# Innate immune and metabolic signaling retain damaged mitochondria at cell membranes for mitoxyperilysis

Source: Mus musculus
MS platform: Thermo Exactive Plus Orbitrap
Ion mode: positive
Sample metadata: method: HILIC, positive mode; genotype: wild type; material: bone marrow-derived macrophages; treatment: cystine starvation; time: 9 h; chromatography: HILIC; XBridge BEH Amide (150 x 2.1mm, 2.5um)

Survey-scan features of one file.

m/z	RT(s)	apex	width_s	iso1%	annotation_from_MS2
431.205	312	1.6e7	7	-
103.075	312	1.6e7	7	-
169.133	312	1.5e7	7	-
199.144	312	5.8e6	9	-
97.065	312	4.2e6	9	-
128.107	312	3.8e6	11	-
88.076	312	3.7e6	37	-
115.075	312	3.2e6	9	-
201.159	314	1.5e8	11	-	C10H21N2O2+
215.175	314	5.1e7	9	-	C11H23N2O2+
297.132	314	3.1e7	9	16	C15H21O6+
154.122	314	2.6e7	7	-	C9H16NO+
145.170	314	1.7e7	9	-
476.263	314	1.5e7	9	-
429.190	314	8.7e6	11	20
102.055	314	8.5e6	9	-
133.065	314	8.1e6	9	-
183.149	314	7.7e6	9	-
209.138	314	7.2e6	7	-
132.102	314	6.6e6	9	-
166.086	314	6.3e6	7	-
117.138	314	5.5e6	14	-
233.117	314	5.3e6	11	-
208.190	314	5.2e6	23	-
199.156	314	5.0e6	9	-
258.169	314	4.8e6	11	-
254.195	314	3.8e6	7	-
385.272	314	3.2e6	9	-
255.158	314	3.1e6	9	-
195.122	317	8.2e7	9	-
415.210	317	5.7e7	9	25
460.268	317	4.2e7	13	-	C26H38NO6+
239.148	317	3.4e7	7	11
135.080	317	2.9e7	9	-	C9H11O+
299.148	317	2.5e7	9	-	C15H23O6+
139.123	317	2.2e7	9	10	C8H15N2+
165.076	317	2.2e7	9	-
167.154	317	2.1e7	9	8	C10H19N2+
240.180	317	2.0e7	9	-
432.237	317	1.9e7	13	-
185.165	317	1.8e7	9	-
144.982	317	1.6e7	25	5
171.149	317	1.5e7	9	-
344.206	317	1.5e7	7	18	C17H30NO6+
284.206	317	1.3e7	9	-
283.174	317	1.1e7	7	-
150.128	317	7.4e6	9	-
328.232	317	6.7e6	9	-
111.092	317	6.3e6	9	-
217.104	317	6.3e6	7	-
281.137	317	6.3e6	7	-
133.086	317	6.2e6	9	-
129.054	317	5.0e6	9	-
165.138	317	4.6e6	9	-
125.107	317	3.7e6	9	-
272.185	317	3.5e6	11	-
103.955	317	3.5e6	9	-
627.532	319	1.1e7	11	43
388.253	319	7.5e6	7	-
786.597	319	4.2e6	14	47
625.517	319	4.2e6	11	45
758.565	321	4.2e6	14	45
432.279	321	3.3e6	9	-
180.159	321	3.3e6	30	7
151.096	323	2.2e7	9	6
732.551	323	7.9e6	16	45
760.581	323	6.6e6	14	51	PC 34:1, C42H82NO8P [M+H]+
173.078	323	3.4e6	9	-
168.123	323	3.3e6	9	-
123.055	326	7.9e8	12	8
124.052	326	6.6e6	12	8
185.115	328	4.7e6	30	10
85.076	338	4.1e6	26	4	C4H9N2+
156.138	347	3.7e8	16	10
85.039	361	3.3e7	51	3
100.063	361	7.1e6	51	5
72.068	361	5.0e6	51	-
124.087	363	2.3e8	125	7
81.045	363	4.1e7	37	5
271.262	363	2.3e7	95	18	C17H35O2+
99.055	363	1.0e7	51	4	C4H7N2O+
98.071	363	1.0e7	37	4	C4H8N3+
163.098	363	8.9e6	30	8
60.045	363	6.6e6	51	5
297.278	363	6.2e6	97	20
140.082	363	5.3e6	74	5	C6H10N3O+
84.055	363	5.2e6	32	4
67.029	363	4.4e6	35	-
187.144	395	8.0e7	18	9
123.079	409	1.7e8	72	6
82.052	409	1.2e8	72	5
83.060	409	8.9e6	139	5	C4H7N2+
149.082	409	7.8e6	19	7
67.029	409	6.8e6	19	3
139.074	409	5.1e6	19	-
101.034	409	3.6e6	132	-
167.092	419	8.4e6	28	-
187.144	465	2.2e7	35	9
101.071	465	3.4e6	160	5
156.138	472	1.3e7	35	9
195.122	472	6.8e6	21	9
151.096	483	3.8e6	26	6
298.096	529	2.6e7	22	11	5'-methylthioadenosine, C11H15N5O3S [M+H]+
136.062	531	3.1e6	29	5
127.050	555	3.5e6	17	7	Thymine, C5H6N2O2 [M+H]+
160.042	558	3.6e7	12	7
380.163	558	2.6e7	12	19
335.105	558	2.4e7	12	17	Penicillin G, C16H18N2O4S [M+H]+
176.070	558	1.6e7	12	11	C10H10NO2+
168.065	558	7.8e6	46	9	C8H10NO3+
150.055	558	5.2e6	46	9	C8H8NO2+
415.210	570	9.5e6	7	-
460.268	570	9.5e6	7	-
488.300	570	4.6e6	7	26
473.263	570	3.7e6	7	-
123.055	570	3.2e6	10	-
432.237	570	3.1e6	12	-
130.086	574	3.1e6	60	7	C6H12NO2+
281.095	579	8.1e6	12	13
339.288	579	4.8e6	12	22
305.152	582	4.1e6	10	14
185.115	584	1.3e7	55	8
144.982	594	3.2e6	58	-
760.581	596	6.0e6	12	45	PC 34:1, C42H82NO8P [M+H]+
732.551	598	3.8e6	10	43
152.070	611	4.9e6	50	8	C8H10NO2+
80.948	611	3.7e6	36	-
705.588	611	3.3e6	10	44	SM 34:0;O2, C39H81N2O6P [M+H]+
170.081	613	2.9e7	50	9	C8H11NO3 [M+H]+
323.108	613	4.2e6	17	12
731.603	618	3.2e6	14	42	SM 36:1;O2, C41H83N2O6P [M+H]+
703.572	623	1.2e8	14	44
725.554	623	9.2e6	12	43
184.073	623	4.6e6	12	6
701.556	623	3.8e6	12	46
426.357	625	6.6e6	12	26	C25H48NO4+
689.556	625	4.5e6	9	46
675.540	627	9.1e6	9	40	SM 32:1;O2, C37H75N2O6P [M+H]+
400.341	630	1.8e7	12	25	C23H46NO4+
813.681	644	4.1e6	16	53	SM 42:2;O2, C47H93N2O6P [M+H]+
627.532	646	1.1e7	14	53
480.344	646	7.7e6	9	25	C24H51NO6P+
731.603	646	5.8e6	12	37	SM 36:1;O2, C41H83N2O6P [M+H]+
466.328	646	5.7e6	9	25	C23H48NO6P [M+H]+
625.517	646	3.7e6	9	47
703.572	651	1.1e8	14	42
464.312	651	7.5e6	12	25
184.073	651	4.3e6	18	7	C5H15NO4P+
689.556	651	3.4e6	11	36
242.283	653	7.4e8	16	17	C16H36N+
519.537	653	1.7e7	11	31
675.540	653	5.7e6	9	38	SM 32:1;O2, C37H75N2O6P [M+H]+
400.341	653	3.3e6	9	24
524.370	655	1.1e8	9	29	LPC 18:0, C26H54NO7P [M+H]+
491.505	655	2.1e7	14	31
438.297	655	2.1e7	9	21	LPE O-16:1, C21H44NO6P [M+H]+
284.330	655	8.6e6	11	16
603.533	655	4.7e6	11	42	C39H72O5 [M+H-H2O]+
522.354	658	3.9e7	9	26	LPC 18:1, C26H52NO7P [M+H]+
762.524	658	3.4e6	45	48	C40H76NO10P [M+H]+
214.252	660	7.1e8	18	15
510.354	660	6.4e6	9	25
790.556	660	4.9e6	75	49
510.391	660	3.2e6	7	-
228.268	662	1.1e8	16	16	C15H34N+
463.474	662	3.2e7	11	28
508.375	662	1.3e7	9	26
496.339	665	1.1e8	9	26	LPC 16:0, C24H50NO7P [M+H]+
518.321	665	3.8e6	9	20	LPC 16:0, C24H50NO7P [M+Na]+
482.323	667	1.3e7	9	25
494.323	667	8.9e6	9	24
482.359	669	2.5e7	9	27	C24H53NO6P+
480.307	669	3.7e6	9	23
200.237	672	7.4e7	12	14	C13H30N+
468.307	674	8.1e6	10	20	LPC 14:0, C22H46NO7P [M+H]+
454.292	674	4.3e6	10	23	LPE 16:0, C21H44NO7P [M+H]+
464.312	674	3.3e6	10	21	C23H47NO6P+
524.370	676	2.4e7	9	29	LPC 18:0, C26H54NO7P [M+H]+
167.092	676	1.7e7	23	7
522.355	679	9.4e6	10	29
438.297	679	7.3e6	10	21	LPE O-16:1, C21H44NO6P [M+H]+
496.339	683	3.1e7	10	27	LPC 16:0, C24H50NO7P [M+H]+
361.273	683	4.0e6	12	24	C23H37O3+
508.375	683	3.5e6	10	26
300.289	686	2.2e7	12	19
282.278	686	1.2e7	12	19
286.310	686	6.7e6	12	19
252.108	688	9.2e6	24	9	Deoxyadenosine, C10H13N5O3 [M+H]+
482.359	688	5.3e6	10	26
482.323	688	5.0e6	10	24
339.288	688	3.7e6	10	19	C21H39O3+
143.118	695	3.7e6	71	7	C7H15N2O+
130.159	698	1.9e7	12	9
192.174	703	1.0e8	12	14
272.185	703	2.9e7	12	15	C14H26NO4+
583.323	703	8.1e6	9	29
107.070	705	1.9e7	415	5	C4H11O3+
163.133	710	9.0e7	412	9
182.103	710	1.2e7	21	7
113.034	710	8.6e6	23	-
